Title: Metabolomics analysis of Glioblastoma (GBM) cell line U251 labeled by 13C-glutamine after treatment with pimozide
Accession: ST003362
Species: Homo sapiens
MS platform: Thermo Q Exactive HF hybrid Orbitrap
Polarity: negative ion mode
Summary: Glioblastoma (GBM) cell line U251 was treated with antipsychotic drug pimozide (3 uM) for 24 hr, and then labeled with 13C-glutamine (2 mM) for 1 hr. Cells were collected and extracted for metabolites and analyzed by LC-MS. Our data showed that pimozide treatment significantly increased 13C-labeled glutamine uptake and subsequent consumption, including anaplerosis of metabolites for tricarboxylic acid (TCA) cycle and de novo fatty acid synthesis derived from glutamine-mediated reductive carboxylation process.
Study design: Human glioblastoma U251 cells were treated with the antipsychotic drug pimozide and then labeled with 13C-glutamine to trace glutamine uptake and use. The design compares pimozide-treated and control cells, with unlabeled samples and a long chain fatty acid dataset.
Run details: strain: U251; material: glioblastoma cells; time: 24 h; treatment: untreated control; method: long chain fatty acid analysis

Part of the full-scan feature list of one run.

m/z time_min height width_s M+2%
351.221 14.30 1.3e6 6 -
459.333 14.30 4.9e5 5 -
417.211 14.32 6.8e6 27 6
349.275 14.32 5.4e5 3 -
340.286 14.36 4.7e5 3 7
291.233 14.37 5.0e5 3 4
451.307 14.40 1.1e6 3 6
465.323 14.40 7.7e5 3 -
457.317 14.41 6.4e5 3 -
325.275 14.41 8.2e5 3 -
325.239 14.43 6.3e5 3 -
279.233 14.43 2.8e7 3 4
559.474 14.43 3.9e5 2 12
347.221 14.44 7.1e5 4 -
379.159 14.44 4.2e5 3 -
361.237 14.45 5.1e5 4 -
513.310 14.46 4.3e5 4 -
267.233 14.46 2.9e6 4 3
375.312 14.47 1.1e6 3 -
361.296 14.47 4.8e5 3 -
449.349 14.47 4.0e5 3 -
329.249 14.50 5.9e6 3 3
299.260 14.50 1.5e6 4 2
427.323 14.52 5.4e5 3 -
593.407 14.55 5.0e5 3 9
305.249 14.57 8.1e5 3 -
279.233 14.58 3.4e6 3 4
433.334 14.58 6.9e5 5 6
799.012 14.64 9.2e5 3 -
786.994 14.64 4.3e5 3 -
784.997 14.64 3.6e6 3 -
267.233 14.64 8.4e5 3 -
785.999 14.64 7.1e5 3 -
242.176 14.66 1.1e6 3 2
223.029 14.68 1.5e6 3 -
240.060 14.68 1.3e6 3 -
241.056 14.68 6.7e5 3 -
239.060 14.68 6.6e6 3 -
507.122 14.68 8.3e5 3 31
359.281 14.70 2.6e6 3 3
374.300 14.70 7.9e5 3 -
373.296 14.71 3.2e6 3 -
569.516 14.73 2.7e6 2 9
349.252 14.73 9.0e5 2 34
439.197 14.74 5.8e5 2 -
427.307 14.75 4.0e5 3 -
637.542 14.75 4.8e5 3 -
441.323 14.76 4.6e5 3 -
305.249 14.76 3.7e6 3 -
337.236 14.76 3.8e6 4 2
323.221 14.76 2.3e6 5 -
673.581 14.76 6.5e5 3 -
259.246 14.76 5.7e5 4 -
255.233 14.77 2.2e8 4 2
511.473 14.77 2.0e7 4 8
301.239 14.77 7.2e6 4 3
355.159 14.77 5.7e6 4 6
533.455 14.77 1.4e6 4 -
594.396 14.77 1.2e6 3 14
405.224 14.77 3.8e5 5 -
186.114 14.77 3.9e5 5 -
395.248 14.78 1.6e6 3 -
374.132 14.78 4.1e5 4 -
585.365 14.79 4.4e5 2 -
329.249 14.88 4.8e6 3 3
653.303 14.89 1.9e6 4 8
401.328 14.89 1.0e6 5 -
387.312 14.90 5.7e5 5 -
242.176 14.90 3.2e6 3 2
655.423 14.91 1.2e6 3 -
313.239 14.91 7.5e5 3 -
341.270 15.00 7.0e5 3 3
417.323 15.06 5.5e5 3 7
403.307 15.06 7.7e5 3 6
355.265 15.07 1.4e6 3 4
373.237 15.09 8.1e5 3 5
611.506 15.09 4.7e5 2 13
305.249 15.09 2.9e7 3 4
387.252 15.09 5.3e5 3 -
399.312 15.11 1.6e6 5 5
385.296 15.11 1.5e6 5 -
621.548 15.14 4.7e5 4 14
293.248 15.17 4.1e5 4 -
281.249 15.18 1.1e8 4 4
563.505 15.18 7.7e6 3 12
327.254 15.18 4.8e6 4 4
381.174 15.18 2.3e6 3 8
363.252 15.18 1.8e6 4 -
585.487 15.18 9.8e5 3 18
285.262 15.18 6.2e5 4 -
349.237 15.19 1.8e6 5 5
431.226 15.19 1.2e6 11 -
699.617 15.21 1.6e6 3 14
453.335 15.21 6.8e5 3 34
460.365 15.22 5.3e5 3 -
463.364 15.22 4.3e6 3 5
477.380 15.22 3.1e6 3 -
478.383 15.23 9.1e5 3 -
639.558 15.25 6.2e5 3 14
403.307 15.26 4.4e6 3 5
417.322 15.26 3.9e6 3 5
400.307 15.26 4.2e5 3 -
393.278 15.27 4.0e5 3 36
691.505 15.28 7.2e5 4 12
331.265 15.29 1.8e7 3 4
439.274 15.29 6.3e5 7 -
399.252 15.29 4.3e5 3 -
453.322 15.29 8.4e5 3 -
467.338 15.30 5.4e5 3 -
269.249 15.31 2.2e6 5 3
697.513 15.38 5.6e5 18 -
381.338 15.40 4.0e5 4 4
396.349 15.40 5.0e5 3 -
499.364 15.44 3.9e5 3 6
681.299 15.47 1.0e7 3 9
695.314 15.47 5.8e6 3 -
678.300 15.47 7.1e5 3 9
281.249 15.48 2.5e6 3 -
697.320 15.48 5.4e5 3 -
698.285 15.48 5.4e5 3 10
753.230 15.48 4.3e5 4 18
269.249 15.49 6.8e6 3 3
319.264 15.49 1.6e6 3 -
429.339 15.57 1.4e6 5 -
717.521 15.61 1.7e6 3 12
731.537 15.61 7.6e5 3 13
307.265 15.65 8.0e6 3 5
331.265 15.73 1.7e6 3 5
295.265 15.82 1.3e6 3 3
357.280 15.83 3.3e6 3 5
307.265 15.84 2.4e6 3 5
473.283 15.86 4.7e6 7 -
705.521 15.88 6.2e5 3 12
763.564 15.89 5.6e5 3 14
307.265 15.98 4.0e5 3 6
333.280 15.99 1.0e6 4 -
403.344 15.99 4.7e5 3 -
401.268 16.13 5.3e5 3 -
333.280 16.13 2.1e7 3 6
379.285 16.13 5.7e5 4 6
401.328 16.16 9.3e5 3 3
387.312 16.16 7.9e5 3 -
617.553 16.16 5.3e5 2 -
625.579 16.16 1.1e6 3 11
377.283 16.16 7.4e5 2 -
473.282 16.17 1.6e6 5 6
567.537 16.18 1.1e7 3 9
383.190 16.18 5.4e6 3 -
283.265 16.19 1.3e8 4 2
329.270 16.19 7.0e6 4 -
351.252 16.19 1.8e6 4 2
319.241 16.19 4.7e5 3 37
326.271 16.19 6.0e5 4 -
650.460 16.19 5.2e5 3 -
385.193 16.19 3.9e5 3 -
590.522 16.19 3.8e5 4 -
365.268 16.20 2.4e6 4 -
330.273 16.20 1.4e6 4 -
589.518 16.20 1.0e6 4 -
321.280 16.20 5.9e5 3 -
481.333 16.27 4.4e5 3 7
341.270 16.28 5.7e5 3 3
369.302 16.33 8.9e5 3 4
761.549 16.43 4.5e5 2 14
309.280 16.47 1.1e7 3 5
355.286 16.47 6.0e5 4 -
719.537 16.48 6.9e6 4 12
733.552 16.48 3.4e6 4 12
669.460 16.55 4.3e5 3 11
239.060 16.55 8.8e5 3 -
313.079 16.55 3.9e5 3 15
359.296 16.61 2.0e6 3 7
794.558 16.73 4.0e5 3 15
721.552 16.75 7.6e5 4 -
745.552 16.77 5.9e6 4 12
759.569 16.77 2.6e6 4 13
769.572 16.77 4.5e5 9 14
383.317 16.79 5.4e5 3 -
335.296 16.80 1.7e6 3 5
385.311 16.80 6.6e5 3 7
297.280 16.82 7.3e5 3 3
335.296 16.89 1.3e6 3 6
466.427 16.98 4.0e5 3 6
733.553 17.03 2.3e6 3 12
747.568 17.03 1.0e6 3 13
745.553 17.14 6.6e5 3 -
361.312 17.15 1.0e6 3 7
763.565 17.25 4.5e5 3 -
480.443 17.36 1.1e6 3 5
747.568 17.36 4.6e5 3 17
311.296 17.42 3.0e6 3 3
722.500 17.44 2.8e6 4 14
736.516 17.44 1.2e6 4 16
746.500 17.49 9.5e5 3 15
760.516 17.49 4.6e5 3 17
397.333 17.50 6.7e5 3 -
387.327 17.51 1.0e6 2 10
747.568 17.57 4.9e6 6 12
761.585 17.57 2.2e6 6 13
337.312 17.61 2.4e6 3 5
